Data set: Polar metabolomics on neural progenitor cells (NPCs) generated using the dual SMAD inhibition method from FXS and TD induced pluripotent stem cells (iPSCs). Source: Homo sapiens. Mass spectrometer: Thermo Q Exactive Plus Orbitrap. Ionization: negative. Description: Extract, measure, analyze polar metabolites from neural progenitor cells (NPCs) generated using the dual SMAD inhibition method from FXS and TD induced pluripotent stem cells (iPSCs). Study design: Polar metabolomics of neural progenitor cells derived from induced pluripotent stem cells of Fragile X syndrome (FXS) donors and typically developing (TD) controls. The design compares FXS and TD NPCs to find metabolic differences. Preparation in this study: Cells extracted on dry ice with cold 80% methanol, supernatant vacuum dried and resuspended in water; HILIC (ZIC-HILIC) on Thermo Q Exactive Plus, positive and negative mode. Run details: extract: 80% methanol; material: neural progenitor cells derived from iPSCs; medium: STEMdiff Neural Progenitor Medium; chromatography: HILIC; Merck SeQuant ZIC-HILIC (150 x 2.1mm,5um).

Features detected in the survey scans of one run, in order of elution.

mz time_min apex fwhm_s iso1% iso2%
236.928 7.59 2.8e5 10 - -
357.011 7.59 2.1e5 6 - -
233.934 7.59 1.8e5 10 - -
329.153 7.59 1.6e5 11 - -
245.125 7.60 9.4e5 10 16 -
279.034 7.60 8.1e5 7 - -
358.007 7.60 6.2e5 8 20 -
234.930 7.60 5.0e5 11 - -
366.121 7.60 4.7e5 8 17 -
321.049 7.60 4.0e5 9 - -
237.124 7.62 8.8e5 30 26 -
192.066 7.62 6.3e5 24 - -
257.925 7.62 5.9e5 13 - -
177.052 7.62 5.9e5 8 - -
287.911 7.62 5.0e5 16 9 -
286.070 7.62 4.9e5 8 - -
154.946 7.62 4.4e5 14 - -
206.103 7.62 4.2e5 8 - -
108.901 7.62 3.5e5 17 - -
110.898 7.62 3.0e5 16 - -
292.891 7.62 2.7e5 13 - -
140.034 7.62 2.6e5 6 - -
244.023 7.62 2.1e5 8 - -
212.057 7.62 2.0e5 11 - -
134.942 7.62 2.0e5 10 - -
468.079 7.62 1.9e5 8 - -
84.027 7.62 1.9e5 9 - -
243.026 7.62 1.7e5 6 - -
293.958 7.62 1.6e5 8 - -
473.094 7.62 1.4e5 20 - -
347.103 7.62 1.9e5 10 - -
464.981 7.62 1.6e5 8 - -
265.019 7.62 1.6e5 7 - -
343.051 7.62 1.5e5 14 - -
288.067 7.62 1.5e5 8 - -
307.080 7.62 1.3e5 14 - -
116.024 7.64 1.1e6 16 - -
209.934 7.64 1.1e6 18 - -
241.029 7.64 5.2e5 6 - -
344.110 7.64 4.7e5 6 - -
205.052 7.64 4.0e5 7 - -
201.088 7.64 3.6e5 17 - -
239.077 7.64 3.1e5 12 - -
438.984 7.64 2.9e5 8 21 -
268.901 7.64 2.7e5 16 - -
220.083 7.64 2.5e5 7 - -
231.099 7.64 2.5e5 11 - -
259.094 7.64 2.0e5 14 - -
235.083 7.64 1.9e5 6 - -
225.054 7.64 1.9e5 6 - -
229.072 7.64 1.9e5 9 - -
243.065 7.64 1.8e5 17 - -
235.074 7.64 1.5e5 6 - -
279.100 7.64 1.4e5 4 - -
247.060 7.64 1.3e5 11 - -
328.169 7.65 3.4e5 15 22 42
236.077 7.65 1.3e5 11 - -
293.082 7.65 1.3e5 18 - -
360.011 7.67 4.7e5 10 - -
358.126 7.67 3.5e5 13 - -
198.038 7.67 3.3e5 14 - -
396.114 7.67 3.1e5 6 - -
344.075 7.67 3.1e5 4 - -
206.030 7.67 3.0e5 23 - -
217.018 7.67 2.9e5 6 - -
248.071 7.67 2.1e5 9 - -
507.056 7.67 2.1e5 6 - -
313.956 7.67 1.7e5 7 - -
396.983 7.67 1.7e5 8 - -
229.049 7.67 1.5e5 10 - -
271.971 7.67 1.5e5 7 - -
265.084 7.67 1.5e5 4 - -
363.109 7.67 9.5e5 7 - -
397.084 7.67 7.1e5 5 15 -
255.997 7.67 6.9e5 7 6 37
419.066 7.67 3.6e5 7 - -
471.079 7.67 3.2e5 6 - -
412.072 7.67 2.5e5 7 - -
397.071 7.67 2.3e5 6 - -
470.082 7.67 1.5e5 7 - -
315.952 7.67 1.5e5 9 - -
413.058 7.67 1.3e5 4 - -
117.018 7.69 1.1e6 20 - -
160.841 7.69 7.2e5 27 - -
162.838 7.69 6.3e5 28 - -
236.012 7.69 5.4e5 9 - -
210.982 7.69 5.2e5 27 - -
112.987 7.69 4.9e5 34 - -
88.003 7.69 4.2e5 20 - -
190.035 7.69 3.5e5 61 - -
146.045 7.69 3.5e5 14 - -
134.864 7.69 2.6e5 33 - -
245.007 7.69 1.6e5 4 - -
296.015 7.69 1.5e5 6 - -
258.982 7.69 1.3e5 3 - -
391.077 7.69 1.3e5 4 - -
369.121 7.69 6.8e5 10 16 -
368.124 7.69 1.6e5 14 - -
549.057 7.69 1.4e5 9 - -
112.984 7.71 4.6e5 37 - -
102.018 7.71 4.4e5 30 - -
105.018 7.71 4.0e5 16 - -
83.012 7.71 3.8e5 44 - -
132.867 7.71 3.5e5 33 - -
496.148 7.71 2.5e5 10 24 -
158.081 7.71 2.3e5 31 - -
103.998 7.71 2.0e5 27 - -
323.079 7.72 1.3e5 30 - -
152.045 7.74 1.0e6 14 - -
197.807 7.74 8.7e5 10 - -
94.003 7.74 8.6e5 4 - -
193.072 7.74 6.6e5 6 - -
116.034 7.74 6.0e5 24 - -
195.810 7.74 6.0e5 9 - -
137.046 7.74 5.6e5 4 - -
164.082 7.74 5.5e5 7 - -
196.062 7.74 5.3e5 7 - -
199.073 7.74 5.1e5 10 - -
104.024 7.74 4.6e5 6 - -
158.071 7.74 4.4e5 6 - -
199.062 7.74 4.2e5 14 - -
149.035 7.74 4.1e5 10 - -
172.051 7.74 3.9e5 14 - -
199.804 7.74 3.9e5 9 - -
84.019 7.74 3.8e5 6 - -
153.029 7.74 3.7e5 9 - -
168.040 7.74 3.6e5 6 - -
148.062 7.74 3.2e5 6 - -
141.029 7.74 3.1e5 7 - -
84.027 7.74 3.1e5 27 - -
217.072 7.74 3.0e5 6 - -
180.040 7.74 2.9e5 4 - -
126.030 7.74 2.9e5 9 - -
219.088 7.74 2.8e5 17 - -
115.029 7.74 2.7e5 14 - -
147.055 7.74 2.7e5 6 - -
207.088 7.74 2.6e5 4 - -
180.077 7.74 2.6e5 20 - -
197.082 7.74 2.6e5 6 - -
153.066 7.74 2.6e5 4 - -
155.045 7.74 2.6e5 6 - -
164.057 7.74 2.5e5 7 - -
192.077 7.74 2.5e5 9 - -
167.056 7.74 2.5e5 14 - -
76.003 7.74 2.5e5 7 - -
187.073 7.74 2.5e5 9 - -
182.046 7.74 2.4e5 7 - -
189.041 7.74 2.4e5 14 - -
153.041 7.74 2.3e5 6 - -
170.046 7.74 2.3e5 7 - -
134.054 7.74 2.2e5 7 - -
124.039 7.74 2.1e5 18 - -
427.126 7.74 2.1e5 16 - -
141.066 7.74 2.0e5 16 - -
108.044 7.74 2.0e5 30 - -
178.072 7.74 1.9e5 6 - -
137.071 7.74 1.9e5 16 - -
240.100 7.74 1.8e5 13 - -
108.032 7.74 1.8e5 16 - -
249.089 7.74 1.8e5 18 - -
366.057 7.74 1.7e5 6 - -
245.078 7.74 1.7e5 14 - -
187.081 7.74 1.6e5 16 - -
187.097 7.74 1.6e5 7 - -
294.111 7.74 1.5e5 18 - -
254.116 7.74 1.5e5 4 - -
221.104 7.74 1.4e5 4 - -
214.109 7.74 1.4e5 6 - -
254.105 7.74 1.3e5 31 - -
185.111 7.74 1.3e5 9 - -
142.050 7.76 7.8e5 23 - -
293.010 7.76 4.4e5 18 6 -
176.009 7.78 6.5e5 9 - -
166.053 7.78 4.7e5 31 - -
211.001 7.81 3.9e5 10 - -
259.090 7.81 3.3e5 6 - -
686.100 7.81 2.5e5 10 25 -
212.074 7.81 2.0e5 24 - -
306.100 7.81 5.0e5 11 15 -
299.025 7.81 4.4e5 10 - -
193.065 7.83 9.3e5 8 - -
347.075 7.83 5.2e5 13 13 35
377.002 7.83 2.7e5 8 13 -
171.102 7.83 2.5e5 27 - -
295.007 7.83 1.9e5 20 - -
152.045 7.85 6.9e5 4 - -
382.104 7.85 6.3e5 10 - -
169.051 7.85 5.0e5 16 - -
159.030 7.85 4.9e5 8 - -
176.082 7.85 4.5e5 8 - -
155.035 7.85 4.1e5 8 - -
118.003 7.85 3.9e5 6 - -
182.046 7.85 3.0e5 7 - -
215.093 7.85 2.8e5 17 - -
212.057 7.85 2.6e5 10 - -
164.065 7.85 2.5e5 14 - -
331.555 7.85 2.3e5 10 39 -
119.043 7.85 2.2e5 6 - -
106.043 7.85 2.2e5 6 - -
174.041 7.85 2.2e5 7 - -
215.068 7.85 2.2e5 6 - -
157.086 7.85 2.1e5 21 - -
135.038 7.85 2.0e5 6 - -
206.068 7.85 2.0e5 8 - -
238.084 7.85 2.0e5 3 - -
273.111 7.85 1.8e5 10 - -
106.048 7.85 1.8e5 7 - -
129.029 7.85 1.7e5 8 - -
149.082 7.85 1.7e5 8 - -
250.085 7.85 1.5e5 4 - -
137.054 7.85 1.5e5 13 - -
310.078 7.85 1.5e5 11 - -
241.120 7.85 1.4e5 8 - -
233.104 7.85 1.4e5 4 - -
251.069 7.85 1.4e5 4 - -
238.073 7.85 1.4e5 6 - -
96.044 7.85 1.3e5 6 - -
265.121 7.85 1.3e5 4 - -
252.089 7.85 1.3e5 4 - -
188.020 7.88 4.7e5 11 - -
271.102 7.88 3.9e5 7 7 -
211.083 7.88 3.7e5 11 - -
164.071 7.88 2.2e5 25 - -
103.039 7.88 2.1e5 25 - -
206.030 7.88 1.8e5 20 - -
353.090 7.88 6.5e5 11 17 -
352.093 7.88 1.8e5 11 - -
357.142 7.90 3.0e5 12 14 -
106.036 7.90 1.9e5 14 - -
141.979 7.90 1.9e5 8 - -
212.065 7.90 1.8e5 10 - -
155.045 7.90 1.8e5 7 - -
190.017 7.90 1.7e5 10 - -
463.093 7.90 1.4e5 20 20 -
84.044 7.90 1.3e5 10 - -
283.114 7.91 6.1e5 7 9 -
387.165 7.93 8.7e5 7 13 -
292.073 7.93 5.1e5 8 - -
139.014 7.93 1.5e5 7 - -
123.066 7.93 1.3e5 6 - -
310.126 7.93 7.5e5 10 12 -
242.080 7.95 8.3e5 10 - -
197.021 7.95 5.8e5 11 - -
282.065 7.95 2.5e5 17 - -
445.083 7.95 2.4e5 25 16 -
102.055 7.95 1.9e5 24 - -
182.963 7.95 1.7e5 8 - -
294.069 7.95 1.5e5 10 - -
224.065 7.95 1.6e5 10 - -
226.048 7.95 1.3e5 11 - -
256.095 7.97 7.1e5 10 7 -
329.108 7.97 4.1e5 7 10 -
78.958 7.97 2.7e5 21 - -
105.018 7.97 2.0e5 20 - -
74.992 7.97 1.4e5 13 - -
433.159 7.98 4.4e5 8 17 -
85.028 8.00 7.5e5 51 - -
176.046 8.00 5.5e5 13 - -
119.034 8.00 3.5e5 31 - -
328.117 8.00 2.1e5 13 - -
359.120 8.00 2.1e5 10 - -
278.116 8.00 1.6e5 11 - -
135.970 8.00 1.4e5 7 - -
547.169 8.00 5.6e5 14 23 -
351.090 8.00 1.4e5 8 - -
198.038 8.02 5.5e5 8 - -
279.034 8.02 3.7e5 11 - -
382.550 8.02 3.2e5 8 25 -
397.081 8.02 2.9e5 11 - -
375.102 8.02 8.1e5 8 - -
353.120 8.02 3.7e5 7 - -
356.120 8.02 2.2e5 7 - -
545.103 8.02 1.4e5 8 - -
544.169 8.02 1.3e5 10 - -
361.106 8.04 3.7e5 7 17 -
177.053 8.04 3.4e5 11 - -
265.148 8.04 3.2e5 16 12 -
398.075 8.04 3.1e5 12 - -
442.083 8.04 2.5e5 10 16 -
131.043 8.04 1.8e5 17 - -
546.173 8.04 1.7e5 16 - -
523.120 8.04 1.6e5 8 - -
205.052 8.04 1.4e5 10 - -
121.059 8.04 1.3e5 6 - -
555.155 8.05 1.7e5 14 20 -
375.089 8.05 1.4e5 8 - -
226.084 8.05 1.3e5 8 - -
506.161 8.05 1.2e5 10 - -
358.008 8.07 9.8e5 11 16 -
484.179 8.07 6.2e5 7 18 -
76.003 8.07 4.0e5 6 - -
495.164 8.07 3.7e5 10 22 -
434.097 8.07 2.9e5 7 - -
492.164 8.07 2.6e5 8 - -
237.055 8.07 2.5e5 10 - -
357.011 8.07 2.5e5 11 - -
188.093 8.07 2.4e5 10 - -
143.070 8.07 2.2e5 24 - -
95.012 8.07 1.8e5 13 - -
115.058 8.07 1.8e5 11 - -
231.088 8.07 1.7e5 11 - -
366.090 8.07 1.6e5 7 - -
96.044 8.07 1.6e5 17 - -
125.023 8.07 1.6e5 13 - -
488.162 8.07 1.5e5 10 - -
132.065 8.07 1.5e5 7 - -
368.083 8.07 4.6e5 11 11 -
376.069 8.07 1.5e5 10 - -
239.064 8.07 1.3e5 6 - -
187.072 8.09 8.6e5 11 - -
156.066 8.09 6.4e5 10 - -
143.034 8.09 4.5e5 31 - -
344.108 8.09 4.0e5 6 11 -
72.992 8.09 3.6e5 35 - -
262.050 8.09 3.6e5 8 - -
293.027 8.09 2.6e5 10 - -
112.075 8.09 2.4e5 10 - -
140.034 8.09 2.1e5 14 - -
244.988 8.09 1.8e5 6 - -
344.095 8.09 1.6e5 7 - -
242.991 8.09 2.9e5 14 - -
406.116 8.09 1.7e5 8 - -
300.121 8.09 1.4e5 27 - -
150.030 8.11 1.0e6 8 - -
152.045 8.11 1.0e6 11 - -
134.071 8.11 9.6e5 8 - -
184.062 8.11 9.4e5 10 - -
231.098 8.11 9.0e5 13 12 19
191.057 8.11 8.8e5 8 - -
115.014 8.11 7.5e5 8 - -
104.024 8.11 7.4e5 7 - -
205.072 8.11 6.0e5 10 - -
98.035 8.11 5.8e5 7 - -
110.043 8.11 5.4e5 30 - -
229.084 8.11 4.9e5 7 - -
135.019 8.11 4.8e5 11 - -
211.073 8.11 4.6e5 10 - -
155.035 8.11 4.1e5 8 - -
148.062 8.11 3.9e5 8 - -
217.072 8.11 3.9e5 7 - -
226.073 8.11 3.5e5 7 - -
115.050 8.11 3.3e5 34 - -
223.073 8.11 3.3e5 3 - -
201.089 8.11 3.2e5 8 - -
147.055 8.11 3.2e5 10 - -
189.041 8.11 3.1e5 7 - -
158.054 8.11 3.1e5 6 - -
117.044 8.11 3.0e5 10 - -
72.008 8.11 3.0e5 33 - -
215.093 8.11 3.0e5 6 - -
93.044 8.11 2.9e5 8 - -
190.061 8.11 2.9e5 8 - -
203.020 8.11 2.9e5 15 - -
134.046 8.11 2.9e5 54 - -
172.051 8.11 2.8e5 8 - -
182.046 8.11 2.8e5 10 - -
227.069 8.11 2.8e5 4 - -
213.078 8.11 2.7e5 10 - -
126.018 8.11 2.6e5 13 - -
99.055 8.11 2.6e5 32 - -
234.099 8.11 2.4e5 4 - -
271.095 8.11 2.4e5 4 - -
194.056 8.11 2.3e5 8 - -
164.065 8.11 2.3e5 11 - -
206.068 8.11 2.2e5 6 - -
221.067 8.11 2.1e5 3 - -
192.077 8.11 2.0e5 7 - -
197.082 8.11 1.9e5 6 - -
281.115 8.11 1.9e5 4 - -
192.041 8.11 1.7e5 6 - -
239.068 8.11 1.6e5 3 - -
188.082 8.11 1.5e5 7 - -
134.864 8.11 1.5e5 7 - -
262.095 8.11 1.5e5 4 - -
308.127 8.11 1.4e5 4 - -
309.110 8.11 1.4e5 8 - -
288.076 8.12 9.2e5 7 14 -
150.022 8.14 4.9e5 10 - -
359.078 8.14 2.7e5 10 - -
662.604 8.14 2.5e5 8 - -
319.027 8.14 2.2e5 7 - -
212.074 8.14 2.1e5 6 - -
395.064 8.14 2.0e5 10 - -
432.129 8.14 1.8e5 8 - -
365.135 8.14 1.7e5 13 - -
457.168 8.14 1.7e5 10 - -
444.115 8.14 1.6e5 14 - -
360.074 8.16 9.3e5 10 14 -
241.012 8.16 6.1e5 8 - -
239.014 8.16 3.0e5 7 - -
771.122 8.16 2.8e5 11 - -
830.153 8.16 2.0e5 10 - -
245.078 8.16 1.7e5 11 - -
483.147 8.16 1.4e5 8 - -
338.093 8.16 1.3e5 7 - -
236.023 8.16 2.2e5 13 - -
491.133 8.16 1.9e5 10 - -
87.044 8.18 7.0e5 15 - -
282.029 8.18 4.0e5 10 - -
165.018 8.18 3.6e5 14 - -
